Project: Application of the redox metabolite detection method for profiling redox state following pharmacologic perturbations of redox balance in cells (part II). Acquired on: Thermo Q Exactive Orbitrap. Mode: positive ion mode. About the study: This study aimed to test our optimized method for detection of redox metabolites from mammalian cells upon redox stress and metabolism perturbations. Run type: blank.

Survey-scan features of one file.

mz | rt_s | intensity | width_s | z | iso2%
272.258 | 286 | 4.1e4 | 13 | - | -
186.009 | 286 | 3.9e4 | 20 | - | -
278.269 | 288 | 4.3e4 | 24 | - | -
310.310 | 288 | 3.9e4 | 20 | - | -
218.139 | 288 | 3.7e4 | 9 | - | -
400.306 | 288 | 3.7e4 | 17 | - | -
211.200 | 288 | 3.5e4 | 15 | - | -
97.076 | 288 | 3.3e4 | 11 | - | -
211.097 | 288 | 2.9e4 | 11 | - | -
241.216 | 288 | 2.8e4 | 9 | - | -
308.279 | 288 | 2.6e4 | 20 | - | -
546.400 | 290 | 3.9e4 | 9 | - | -
232.169 | 290 | 3.7e4 | 22 | - | -
183.138 | 290 | 3.5e4 | 22 | - | -
374.903 | 290 | 3.5e4 | 13 | - | -
378.358 | 290 | 3.0e4 | 9 | - | -
202.144 | 290 | 2.8e4 | 11 | - | -
211.181 | 292 | 4.1e4 | 20 | - | -
196.126 | 292 | 3.9e4 | 20 | - | -
236.113 | 292 | 3.7e4 | 11 | - | -
170.129 | 292 | 3.6e4 | 37 | - | -
361.366 | 292 | 3.5e4 | 11 | - | -
126.091 | 295 | 3.8e4 | 44 | - | -
178.986 | 295 | 3.8e4 | 13 | - | -
139.018 | 295 | 3.7e4 | 22 | - | -
215.077 | 295 | 3.6e4 | 11 | - | -
174.112 | 295 | 2.6e4 | 9 | - | -
125.084 | 297 | 4.4e4 | 53 | - | -
164.067 | 297 | 4.2e4 | 9 | - | -
213.185 | 297 | 4.0e4 | 13 | - | -
170.165 | 297 | 3.8e4 | 11 | - | -
198.185 | 297 | 3.7e4 | 44 | - | -
341.270 | 297 | 3.1e4 | 9 | - | -
195.138 | 299 | 4.4e4 | 15 | - | -
289.273 | 299 | 4.4e4 | 188 | - | -
832.238 | 299 | 3.9e4 | 9 | - | -
180.159 | 299 | 3.9e4 | 9 | - | -
185.154 | 301 | 4.1e4 | 13 | - | -
237.185 | 301 | 3.2e4 | 9 | - | -
308.206 | 301 | 2.8e4 | 17 | - | -
279.232 | 301 | 2.5e4 | 11 | - | -
158.165 | 303 | 4.0e4 | 9 | - | -
160.097 | 303 | 3.3e4 | 13 | - | -
359.237 | 303 | 3.2e4 | 17 | - | -
128.071 | 303 | 3.2e4 | 9 | - | -
410.186 | 306 | 4.4e4 | 61 | - | -
186.149 | 306 | 4.4e4 | 35 | - | -
304.175 | 306 | 4.0e4 | 98 | - | -
459.416 | 306 | 3.9e4 | 9 | - | -
121.966 | 306 | 3.8e4 | 22 | - | -
221.074 | 306 | 3.6e4 | 24 | - | -
370.201 | 306 | 3.2e4 | 15 | - | -
88.112 | 306 | 3.2e4 | 26 | - | -
87.092 | 306 | 2.4e4 | 9 | - | -
272.258 | 308 | 4.3e4 | 20 | - | -
157.122 | 308 | 4.2e4 | 20 | - | -
228.207 | 308 | 4.1e4 | 15 | - | -
224.164 | 308 | 3.3e4 | 17 | - | -
336.105 | 308 | 3.2e4 | 9 | - | -
590.425 | 308 | 3.1e4 | 11 | - | -
365.207 | 310 | 4.2e4 | 28 | - | -
160.133 | 310 | 4.0e4 | 13 | - | -
712.607 | 310 | 3.8e4 | 20 | - | -
211.181 | 310 | 3.6e4 | 9 | - | -
153.051 | 310 | 3.2e4 | 11 | - | -
392.287 | 310 | 2.9e4 | 15 | - | -
200.968 | 310 | 2.8e4 | 9 | - | -
136.112 | 312 | 4.4e4 | 22 | - | -
139.018 | 312 | 4.3e4 | 13 | - | -
297.242 | 312 | 4.1e4 | 26 | - | -
340.284 | 312 | 3.9e4 | 17 | - | -
194.154 | 312 | 3.5e4 | 18 | - | -
216.159 | 312 | 3.4e4 | 9 | - | -
135.080 | 312 | 3.4e4 | 17 | - | -
158.137 | 312 | 3.3e4 | 9 | - | -
123.055 | 312 | 3.3e4 | 18 | - | -
308.279 | 312 | 3.2e4 | 7 | - | -
137.107 | 314 | 4.2e4 | 26 | - | -
179.064 | 314 | 4.1e4 | 42 | - | -
176.989 | 314 | 3.2e4 | 22 | - | -
309.227 | 314 | 3.0e4 | 9 | - | -
624.235 | 314 | 2.6e4 | 11 | - | -
215.077 | 319 | 4.3e4 | 37 | - | -
374.903 | 319 | 3.9e4 | 20 | - | -
227.184 | 319 | 3.2e4 | 9 | - | -
432.238 | 321 | 4.5e4 | 48 | - | -
107.070 | 321 | 4.0e4 | 17 | - | -
463.147 | 321 | 3.9e4 | 28 | - | -
183.138 | 321 | 3.7e4 | 11 | - | -
459.415 | 321 | 3.0e4 | 11 | - | -
371.315 | 323 | 4.3e4 | 140 | - | -
278.269 | 323 | 3.7e4 | 26 | - | -
156.150 | 325 | 4.3e4 | 11 | - | -
325.220 | 325 | 4.1e4 | 9 | - | -
432.280 | 325 | 3.9e4 | 33 | - | -
236.222 | 325 | 3.9e4 | 20 | - | -
170.129 | 325 | 3.9e4 | 15 | - | -
359.237 | 325 | 3.7e4 | 11 | - | -
218.139 | 325 | 3.6e4 | 13 | - | -
309.227 | 325 | 3.4e4 | 11 | - | -
